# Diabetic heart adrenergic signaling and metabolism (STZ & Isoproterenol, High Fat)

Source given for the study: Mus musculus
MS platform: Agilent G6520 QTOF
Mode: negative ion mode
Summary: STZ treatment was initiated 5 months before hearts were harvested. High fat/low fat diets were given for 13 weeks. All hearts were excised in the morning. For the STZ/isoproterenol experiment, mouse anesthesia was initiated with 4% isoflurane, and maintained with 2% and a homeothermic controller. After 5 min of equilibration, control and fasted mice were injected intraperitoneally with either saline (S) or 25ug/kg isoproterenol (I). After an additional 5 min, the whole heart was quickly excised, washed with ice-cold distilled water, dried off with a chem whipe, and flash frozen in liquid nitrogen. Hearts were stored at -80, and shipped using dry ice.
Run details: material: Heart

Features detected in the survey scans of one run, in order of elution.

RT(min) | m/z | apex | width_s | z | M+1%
0.17 | 275.107 | 1.1e3 | 88 | - | -
0.22 | 1010.011 | 7.9e2 | 7 | - | -
0.23 | 177.040 | 7.9e2 | 8 | - | -
0.23 | 249.040 | 6.7e2 | 6 | - | -
0.27 | 235.003 | 5.6e2 | 10 | - | -
0.30 | 256.238 | 5.9e2 | 16 | - | -
0.38 | 233.046 | 9.7e2 | 7 | - | -
0.38 | 257.925 | 8.8e2 | 43 | - | -
0.38 | 195.909 | 8.3e2 | 6 | - | -
0.38 | 120.037 | 7.6e2 | 24 | - | -
0.38 | 288.911 | 6.5e2 | 15 | - | -
0.40 | 332.270 | 7.3e2 | 15 | - | -
0.40 | 171.140 | 5.7e2 | 12 | - | -
0.42 | 312.909 | 1.0e3 | 46 | - | -
0.43 | 257.923 | 1.0e3 | 17 | - | -
0.43 | 392.296 | 8.1e2 | 9 | - | -
0.45 | 227.198 | 7.0e2 | 5 | - | -
0.46 | 699.496 | 1.1e3 | 72 | - | -
0.46 | 330.977 | 6.7e2 | 6 | - | -
0.46 | 157.124 | 6.4e2 | 31 | - | -
0.48 | 599.535 | 6.6e2 | 14 | - | -
0.48 | 480.970 | 6.1e2 | 48 | - | -
0.48 | 193.057 | 5.8e2 | 9 | - | -
0.50 | 135.895 | 8.0e2 | 14 | - | -
0.50 | 392.290 | 7.8e2 | 21 | - | -
0.55 | 249.038 | 6.7e2 | 10 | - | -
0.56 | 316.881 | 9.1e2 | 42 | - | -
0.56 | 465.132 | 8.7e2 | 24 | - | -
0.56 | 173.958 | 6.5e2 | 69 | - | -
0.56 | 180.989 | 6.1e2 | 13 | - | -
0.61 | 198.955 | 8.9e2 | 31 | - | -
0.61 | 284.268 | 5.6e2 | 54 | - | -
0.63 | 195.812 | 1.0e3 | 47 | - | -
0.63 | 177.042 | 1.0e3 | 37 | - | -
0.63 | 195.906 | 8.9e2 | 30 | - | -
0.63 | 291.095 | 8.4e2 | 9 | - | -
0.63 | 210.932 | 7.9e2 | 62 | - | -
0.65 | 271.098 | 9.6e2 | 20 | - | -
0.66 | 120.036 | 7.4e2 | 16 | - | -
0.66 | 828.988 | 7.2e2 | 47 | - | -
0.66 | 281.251 | 6.3e2 | 16 | - | -
0.68 | 136.933 | 1.0e3 | 10 | - | -
0.68 | 430.975 | 7.2e2 | 17 | - | -
0.71 | 196.905 | 7.5e2 | 31 | - | -
0.73 | 227.199 | 6.2e2 | 15 | - | -
0.73 | 234.999 | 5.6e2 | 24 | - | -
0.75 | 345.090 | 6.7e2 | 16 | - | -
0.75 | 281.248 | 6.1e2 | 26 | - | -
0.76 | 291.091 | 8.9e2 | 11 | - | -
0.76 | 280.983 | 8.5e2 | 19 | - | -
0.76 | 444.135 | 5.6e2 | 13 | - | -
0.78 | 257.928 | 8.1e2 | 13 | - | -
0.78 | 209.070 | 6.0e2 | 34 | - | -
0.78 | 130.995 | 5.6e2 | 7 | - | -
0.81 | 613.895 | 5.7e2 | 6 | - | -
0.83 | 176.901 | 1.0e3 | 20 | - | -
0.83 | 465.128 | 1.0e3 | 12 | - | -
0.83 | 146.028 | 1.0e3 | 40 | - | -
0.83 | 336.901 | 7.5e2 | 8 | - | -
0.83 | 256.237 | 6.1e2 | 24 | - | -
0.85 | 330.977 | 6.4e2 | 9 | - | -
0.85 | 407.157 | 6.3e2 | 21 | - | -
0.86 | 442.137 | 1.1e3 | 42 | - | -
0.86 | 249.039 | 7.6e2 | 17 | - | -
0.88 | 406.159 | 1.2e3 | 47 | - | -
0.88 | 330.923 | 6.9e2 | 11 | - | -
0.88 | 230.987 | 6.7e2 | 33 | - | -
0.90 | 325.030 | 9.7e2 | 33 | - | -
0.90 | 288.908 | 6.4e2 | 11 | - | -
0.91 | 889.965 | 5.6e2 | 11 | - | -
0.96 | 233.046 | 1.2e3 | 14 | - | -
0.96 | 286.912 | 1.1e3 | 40 | - | -
0.96 | 291.088 | 6.4e2 | 8 | - | -
0.98 | 392.292 | 9.2e2 | 34 | - | -
0.98 | 332.270 | 9.1e2 | 36 | - | -
0.98 | 157.122 | 6.6e2 | 23 | - | -
1.03 | 259.921 | 8.0e2 | 63 | - | -
1.05 | 265.029 | 5.8e2 | 10 | - | -
1.06 | 227.202 | 8.4e2 | 59 | - | -
1.08 | 312.908 | 1.0e3 | 35 | - | -
1.08 | 235.003 | 6.1e2 | 6 | - | -
1.08 | 202.055 | 5.7e2 | 51 | - | -
1.09 | 291.090 | 7.3e2 | 6 | - | -
1.11 | 636.214 | 6.9e2 | 33 | - | -
1.11 | 329.292 | 5.8e2 | 14 | - | -
1.13 | 325.186 | 6.0e2 | 19 | - | -
1.14 | 442.137 | 1.0e3 | 24 | - | -
1.14 | 367.247 | 6.4e2 | 9 | - | -
1.16 | 193.054 | 6.6e2 | 7 | - | -
1.16 | 235.000 | 6.3e2 | 47 | - | -
1.18 | 257.924 | 8.8e2 | 37 | - | -
1.18 | 336.901 | 8.1e2 | 11 | - | -
1.18 | 171.139 | 6.9e2 | 46 | - | -
1.18 | 176.983 | 6.6e2 | 47 | - | -
1.18 | 230.984 | 6.3e2 | 15 | - | -
1.19 | 230.917 | 6.5e2 | 49 | - | -
1.21 | 710.944 | 6.2e2 | 47 | - | -
1.23 | 248.975 | 1.0e3 | 14 | - | -
1.23 | 195.810 | 6.9e2 | 10 | - | -
1.23 | 265.031 | 6.4e2 | 12 | - | -
1.24 | 465.129 | 1.0e3 | 11 | - | -
1.24 | 241.219 | 6.4e2 | 13 | - | -
1.26 | 430.976 | 6.3e2 | 32 | - | -
1.26 | 94.926 | 6.2e2 | 12 | - | -
1.28 | 195.906 | 9.8e2 | 25 | - | -
1.28 | 196.907 | 8.3e2 | 8 | - | -
1.28 | 256.235 | 6.5e2 | 28 | - | -
1.28 | 193.057 | 5.8e2 | 22 | - | -
1.31 | 249.040 | 7.0e2 | 8 | - | -
1.33 | 249.035 | 8.8e2 | 38 | - | -
1.33 | 647.472 | 6.4e2 | 9 | - | -
1.34 | 332.917 | 6.3e2 | 7 | - | -
1.36 | 233.046 | 1.1e3 | 20 | - | -
1.36 | 265.149 | 8.1e2 | 23 | - | -
1.36 | 871.625 | 7.8e2 | 74 | - | -
1.38 | 176.897 | 1.2e3 | 28 | - | -
1.38 | 330.920 | 8.6e2 | 26 | - | -
1.38 | 332.269 | 7.7e2 | 18 | - | -
1.39 | 177.042 | 9.2e2 | 42 | - | -
1.39 | 291.091 | 8.5e2 | 17 | - | -
1.39 | 367.248 | 8.1e2 | 16 | - | -
1.39 | 603.966 | 6.0e2 | 11 | - | -
1.41 | 442.133 | 9.3e2 | 11 | - | -
1.41 | 724.504 | 7.0e2 | 27 | - | -
1.43 | 601.529 | 7.8e2 | 37 | - | -
1.43 | 700.502 | 5.6e2 | 15 | - | -
1.44 | 198.955 | 9.7e2 | 44 | - | -
1.44 | 389.308 | 6.9e2 | 35 | - | -
1.44 | 130.993 | 6.7e2 | 12 | - | -
1.46 | 465.138 | 9.7e2 | 15 | - | -
1.46 | 939.001 | 9.2e2 | 19 | - | -
1.46 | 442.137 | 8.8e2 | 12 | - | -
1.46 | 157.121 | 6.8e2 | 21 | - | -
1.46 | 230.988 | 6.8e2 | 15 | - | -
1.46 | 152.941 | 6.6e2 | 12 | - | -
1.46 | 329.287 | 6.2e2 | 19 | - | -
1.51 | 316.880 | 9.9e2 | 28 | - | -
1.51 | 263.012 | 5.6e2 | 13 | - | -
1.53 | 406.160 | 1.2e3 | 20 | - | -
1.53 | 209.071 | 5.9e2 | 19 | - | -
1.53 | 868.605 | 5.8e2 | 12 | - | -
1.53 | 111.001 | 5.6e2 | 62 | - | -
1.54 | 392.292 | 1.2e3 | 22 | - | -
1.54 | 248.973 | 1.1e3 | 20 | - | -
1.58 | 367.239 | 8.4e2 | 13 | - | -
1.58 | 281.249 | 6.1e2 | 27 | - | -
1.59 | 448.262 | 1.0e3 | 11 | - | -
1.59 | 729.367 | 7.5e2 | 11 | - | -
1.61 | 445.212 | 1.0e3 | 4 | - | -
1.61 | 360.141 | 8.8e2 | 11 | - | -
1.61 | 643.348 | 8.3e2 | 7 | - | -
1.61 | 507.247 | 5.7e2 | 6 | - | -
1.63 | 275.104 | 1.2e3 | 9 | - | -
1.63 | 415.171 | 1.1e3 | 6 | - | -
1.63 | 162.840 | 1.0e3 | 25 | - | -
1.63 | 699.368 | 9.7e2 | 11 | - | -
1.63 | 504.263 | 9.0e2 | 9 | - | -
1.63 | 753.372 | 7.8e2 | 7 | - | -
1.63 | 138.942 | 7.7e2 | 15 | - | -
1.63 | 645.341 | 7.6e2 | 8 | - | -
1.63 | 709.360 | 7.3e2 | 8 | - | -
1.63 | 518.273 | 7.1e2 | 10 | - | -
1.63 | 193.055 | 6.7e2 | 13 | - | -
1.63 | 675.350 | 6.6e2 | 6 | - | -
1.64 | 635.347 | 1.2e3 | 8 | - | -
1.64 | 390.130 | 1.2e3 | 8 | - | -
1.64 | 198.894 | 1.0e3 | 17 | - | -
1.64 | 198.958 | 1.0e3 | 12 | - | -
1.64 | 318.149 | 9.9e2 | 15 | - | -
1.64 | 404.141 | 9.6e2 | 9 | - | -
1.64 | 528.268 | 8.5e2 | 10 | - | -
1.64 | 416.141 | 8.2e2 | 8 | - | -
1.64 | 691.355 | 7.6e2 | 6 | - | -
1.64 | 390.252 | 7.6e2 | 13 | - | -
1.64 | 637.345 | 6.7e2 | 6 | - | -
1.64 | 644.339 | 6.6e2 | 6 | - | -
1.64 | 202.056 | 6.4e2 | 19 | - | -
1.64 | 587.308 | 5.9e2 | 10 | - | -
1.64 | 304.858 | 5.9e2 | 11 | - | -
1.66 | 543.279 | 1.1e3 | 7 | - | -
1.66 | 316.068 | 1.0e3 | 7 | - | -
1.66 | 176.983 | 9.8e2 | 24 | - | -
1.66 | 444.230 | 9.3e2 | 17 | - | -
1.66 | 422.121 | 9.1e2 | 8 | - | -
1.66 | 174.955 | 8.6e2 | 18 | - | -
1.66 | 288.909 | 8.3e2 | 7 | - | -
1.66 | 304.066 | 8.3e2 | 12 | - | -
1.66 | 664.326 | 8.2e2 | 6 | - | -
1.66 | 446.233 | 7.7e2 | 17 | - | -
1.66 | 332.110 | 7.4e2 | 12 | - | -
1.66 | 681.346 | 6.8e2 | 11 | 1 | 60
1.66 | 419.190 | 6.7e2 | 6 | - | -
1.66 | 458.228 | 6.5e2 | 13 | - | -
1.66 | 707.352 | 6.1e2 | 12 | - | -
1.66 | 290.071 | 6.0e2 | 9 | - | -
1.66 | 498.251 | 6.0e2 | 12 | - | -
1.68 | 531.277 | 1.2e3 | 9 | - | -
1.68 | 488.269 | 1.2e3 | 18 | - | -
1.68 | 663.348 | 1.1e3 | 12 | - | -
1.68 | 459.198 | 1.1e3 | 6 | - | -
1.68 | 288.070 | 1.0e3 | 9 | - | -
1.68 | 527.277 | 1.0e3 | 6 | - | -
1.68 | 372.134 | 9.8e2 | 10 | - | -
1.68 | 118.970 | 7.4e2 | 5 | - | -
1.68 | 192.069 | 7.3e2 | 20 | - | -
1.68 | 359.114 | 7.1e2 | 6 | - | -
1.68 | 134.973 | 6.1e2 | 20 | - | -
1.68 | 334.136 | 5.6e2 | 9 | - | -
1.69 | 517.274 | 1.2e3 | 7 | - | -
1.69 | 316.064 | 1.1e3 | 9 | - | -
1.69 | 253.022 | 8.9e2 | 8 | - | -
1.69 | 444.240 | 8.7e2 | 8 | - | -
1.69 | 358.153 | 8.3e2 | 13 | - | -
1.69 | 319.092 | 7.7e2 | 10 | - | -
1.69 | 677.329 | 6.4e2 | 13 | - | -
1.69 | 484.234 | 6.1e2 | 9 | - | -
1.69 | 424.105 | 5.8e2 | 9 | - | -
1.71 | 474.254 | 8.5e2 | 6 | - | -
1.71 | 233.927 | 7.3e2 | 16 | - | -
1.71 | 443.181 | 6.8e2 | 9 | - | -
1.71 | 238.888 | 6.4e2 | 13 | - | -
1.72 | 180.930 | 1.0e3 | 12 | - | -
1.72 | 228.934 | 1.0e3 | 14 | - | -
1.72 | 162.962 | 9.0e2 | 9 | - | -
1.72 | 467.214 | 8.8e2 | 4 | - | -
1.72 | 204.914 | 7.9e2 | 11 | - | -
1.72 | 181.008 | 7.8e2 | 7 | - | -
1.72 | 711.344 | 7.4e2 | 18 | - | -
1.72 | 727.364 | 6.8e2 | 12 | - | -
1.72 | 248.898 | 6.6e2 | 6 | - | -
1.72 | 535.253 | 5.9e2 | 8 | - | -
1.72 | 261.131 | 5.7e2 | 8 | - | -
1.74 | 160.842 | 1.2e3 | 26 | - | -
1.74 | 174.060 | 1.1e3 | 18 | - | -
1.74 | 691.329 | 8.4e2 | 5 | - | -
1.74 | 623.315 | 8.2e2 | 8 | - | -
1.74 | 427.179 | 7.1e2 | 6 | - | -
1.74 | 173.957 | 6.1e2 | 23 | - | -
1.76 | 210.932 | 8.0e2 | 23 | - | -
1.76 | 697.356 | 7.7e2 | 13 | - | -
1.76 | 164.980 | 7.3e2 | 12 | - | -
1.77 | 561.264 | 6.8e2 | 10 | - | -
1.79 | 233.923 | 8.3e2 | 9 | - | -
1.79 | 288.909 | 8.0e2 | 4 | - | -
1.79 | 234.923 | 7.2e2 | 18 | - | -
1.79 | 255.823 | 6.6e2 | 17 | - | -
1.81 | 689.335 | 9.7e2 | 7 | - | -
1.81 | 257.820 | 7.1e2 | 15 | - | -
1.81 | 767.358 | 7.1e2 | 11 | - | -
1.81 | 219.846 | 6.3e2 | 16 | - | -
1.82 | 828.992 | 9.2e2 | 63 | - | -
1.84 | 671.318 | 1.1e3 | 8 | - | -
1.84 | 691.315 | 1.1e3 | 9 | - | -
1.84 | 665.335 | 9.4e2 | 17 | - | -
1.84 | 715.333 | 9.3e2 | 18 | - | -
1.84 | 537.248 | 8.3e2 | 13 | - | -
1.84 | 523.246 | 7.5e2 | 18 | - | -
1.84 | 725.349 | 7.0e2 | 22 | - | -
1.84 | 300.928 | 6.1e2 | 8 | - | -
1.86 | 467.212 | 1.2e3 | 11 | - | -
1.86 | 729.349 | 1.0e3 | 11 | - | -
1.86 | 581.362 | 9.4e2 | 19 | - | -
1.86 | 455.186 | 9.4e2 | 7 | - | -
1.86 | 633.291 | 9.1e2 | 14 | - | -
1.86 | 651.310 | 8.8e2 | 16 | - | -
1.86 | 938.997 | 7.8e2 | 13 | - | -
1.86 | 709.344 | 7.7e2 | 27 | - | -
1.86 | 741.360 | 5.8e2 | 15 | - | -
1.87 | 555.245 | 1.2e3 | 10 | - | -
1.87 | 641.304 | 1.1e3 | 25 | - | -
1.87 | 445.204 | 1.1e3 | 11 | - | -
1.87 | 571.260 | 1.0e3 | 11 | - | -
1.87 | 689.318 | 1.0e3 | 16 | - | -
1.87 | 563.272 | 9.7e2 | 10 | - | -
1.87 | 495.234 | 9.6e2 | 12 | - | -
1.87 | 673.475 | 9.3e2 | 10 | - | -
1.87 | 699.344 | 8.8e2 | 19 | - | -
1.87 | 645.303 | 8.6e2 | 14 | - | -
1.87 | 637.288 | 8.5e2 | 7 | - | -
1.87 | 507.252 | 8.4e2 | 19 | - | -
1.87 | 870.619 | 8.4e2 | 21 | 1 | 60
1.87 | 434.289 | 8.2e2 | 12 | - | -
1.87 | 403.190 | 7.5e2 | 6 | - | -
1.87 | 745.348 | 7.1e2 | 16 | - | -
1.87 | 451.209 | 7.0e2 | 17 | - | -
1.87 | 703.331 | 6.7e2 | 13 | - | -
1.87 | 719.344 | 6.5e2 | 15 | - | -
1.87 | 803.384 | 6.2e2 | 9 | - | -
1.87 | 749.347 | 6.2e2 | 18 | - | -
1.87 | 791.371 | 6.1e2 | 13 | - | -
1.87 | 769.374 | 5.7e2 | 26 | - | -
1.89 | 469.208 | 1.2e3 | 15 | - | -
1.89 | 631.282 | 1.2e3 | 8 | - | -
1.89 | 639.315 | 1.2e3 | 21 | - | -
1.89 | 505.251 | 1.2e3 | 21 | - | -
1.89 | 643.301 | 1.1e3 | 14 | - | -
1.89 | 531.264 | 1.1e3 | 20 | - | -
1.89 | 603.961 | 1.1e3 | 38 | - | -
1.89 | 553.254 | 1.0e3 | 8 | - | -
1.89 | 595.283 | 1.0e3 | 18 | - | -
1.89 | 431.207 | 1.0e3 | 21 | - | -
1.89 | 629.278 | 1.0e3 | 10 | - | -
1.89 | 619.276 | 9.9e2 | 8 | - | -
1.89 | 567.271 | 9.8e2 | 23 | - | -
1.89 | 701.337 | 9.5e2 | 14 | - | -
1.89 | 717.344 | 9.5e2 | 15 | - | -
1.89 | 663.330 | 9.3e2 | 9 | - | -
1.89 | 429.188 | 9.3e2 | 11 | - | -
1.89 | 693.325 | 9.1e2 | 6 | - | -
1.89 | 699.336 | 9.0e2 | 7 | - | -
1.89 | 669.320 | 8.6e2 | 17 | - | -
1.89 | 667.318 | 8.2e2 | 20 | - | -
1.89 | 423.187 | 7.6e2 | 12 | - | -
1.89 | 381.152 | 7.2e2 | 7 | - | -
1.89 | 737.355 | 7.0e2 | 6 | - | -
1.89 | 757.368 | 6.6e2 | 16 | - | -
1.89 | 116.073 | 6.3e2 | 23 | - | -
1.91 | 575.249 | 1.2e3 | 10 | - | -
1.91 | 199.805 | 1.2e3 | 22 | - | -
1.91 | 427.181 | 1.1e3 | 15 | - | -
1.91 | 439.184 | 1.1e3 | 23 | - | -
1.91 | 519.235 | 1.1e3 | 12 | - | -
1.91 | 481.211 | 1.1e3 | 9 | - | -
1.91 | 729.342 | 1.0e3 | 9 | - | -
1.91 | 591.303 | 9.6e2 | 25 | - | -
1.91 | 547.260 | 9.4e2 | 14 | - | -
1.91 | 673.481 | 9.3e2 | 14 | - | -
1.91 | 611.293 | 9.2e2 | 16 | - | -
1.91 | 715.344 | 9.1e2 | 13 | - | -
1.91 | 685.323 | 8.7e2 | 12 | - | -
1.91 | 459.254 | 8.2e2 | 13 | - | -
1.91 | 647.311 | 8.0e2 | 15 | - | -
1.91 | 299.155 | 7.7e2 | 9 | - | -
1.91 | 733.336 | 6.8e2 | 16 | - | -
1.91 | 723.337 | 6.4e2 | 4 | - | -
1.91 | 753.376 | 6.3e2 | 13 | - | -
1.91 | 739.354 | 6.0e2 | 11 | - | -
1.91 | 329.150 | 5.8e2 | 9 | - | -
1.92 | 511.237 | 1.2e3 | 24 | - | -
1.92 | 537.256 | 1.1e3 | 14 | - | -
1.92 | 427.171 | 1.1e3 | 12 | - | -
1.92 | 731.338 | 1.1e3 | 25 | - | -
1.92 | 693.972 | 9.5e2 | 28 | - | -
1.92 | 625.301 | 9.2e2 | 4 | - | -
1.92 | 653.323 | 8.7e2 | 25 | - | -
1.92 | 423.175 | 8.3e2 | 14 | - | -
1.92 | 697.342 | 8.2e2 | 24 | - | -
1.92 | 805.363 | 7.8e2 | 17 | - | -
1.92 | 773.361 | 7.5e2 | 11 | - | -
1.92 | 399.196 | 7.3e2 | 4 | - | -
1.92 | 283.154 | 6.1e2 | 6 | - | -
1.94 | 655.313 | 1.2e3 | 17 | - | -
1.94 | 619.283 | 1.2e3 | 13 | - | -
1.94 | 118.904 | 1.1e3 | 14 | - | -
1.94 | 549.274 | 1.1e3 | 14 | - | -
1.94 | 407.181 | 1.1e3 | 12 | - | -
1.94 | 577.263 | 1.0e3 | 16 | - | -
1.94 | 727.355 | 8.0e2 | 14 | - | -
1.94 | 665.323 | 7.7e2 | 9 | - | -
1.94 | 681.338 | 7.6e2 | 21 | - | -
1.94 | 593.294 | 7.5e2 | 6 | - | -
1.94 | 139.077 | 7.1e2 | 16 | - | -
1.94 | 707.327 | 6.9e2 | 13 | - | -
1.94 | 787.372 | 6.1e2 | 14 | - | -
1.94 | 658.306 | 5.9e2 | 16 | - | -
1.94 | 516.269 | 5.8e2 | 13 | - | -
1.94 | 427.357 | 5.7e2 | 9 | - | -
1.96 | 659.302 | 1.2e3 | 21 | - | -
1.96 | 597.281 | 1.1e3 | 13 | - | -
1.96 | 523.257 | 9.9e2 | 12 | - | -
1.96 | 595.293 | 9.4e2 | 8 | - | -
1.96 | 729.001 | 8.9e2 | 14 | - | -
1.96 | 309.296 | 8.4e2 | 10 | - | -
1.96 | 670.609 | 8.1e2 | 10 | - | -
1.96 | 607.311 | 7.6e2 | 11 | - | -
1.96 | 387.188 | 6.9e2 | 10 | - | -
1.96 | 679.339 | 6.9e2 | 27 | - | -
1.96 | 735.363 | 6.7e2 | 21 | - | -
1.96 | 786.634 | 6.1e2 | 10 | - | -
1.97 | 565.285 | 1.1e3 | 13 | 1 | 38
1.97 | 367.343 | 1.1e3 | 14 | - | -
1.97 | 627.291 | 1.0e3 | 14 | - | -
1.97 | 225.110 | 1.0e3 | 8 | - | -
1.97 | 713.341 | 9.6e2 | 25 | - | -
1.97 | 457.215 | 8.6e2 | 7 | - | -
1.97 | 403.316 | 8.1e2 | 11 | - | -
1.97 | 350.307 | 8.0e2 | 14 | - | -
1.97 | 747.346 | 7.6e2 | 22 | - | -
1.97 | 137.059 | 7.3e2 | 13 | - | -
1.97 | 789.375 | 7.0e2 | 35 | - | -
1.97 | 317.162 | 6.4e2 | 15 | - | -
1.97 | 771.365 | 6.3e2 | 21 | - | -
1.97 | 169.085 | 6.1e2 | 12 | - | -
1.97 | 723.348 | 6.0e2 | 7 | - | -
1.99 | 442.144 | 1.2e3 | 9 | - | -
1.99 | 497.233 | 9.8e2 | 12 | - | -
1.99 | 695.341 | 9.2e2 | 15 | - | -
1.99 | 633.297 | 9.0e2 | 9 | - | -
1.99 | 425.174 | 7.9e2 | 16 | - | -
1.99 | 785.375 | 6.9e2 | 6 | - | -
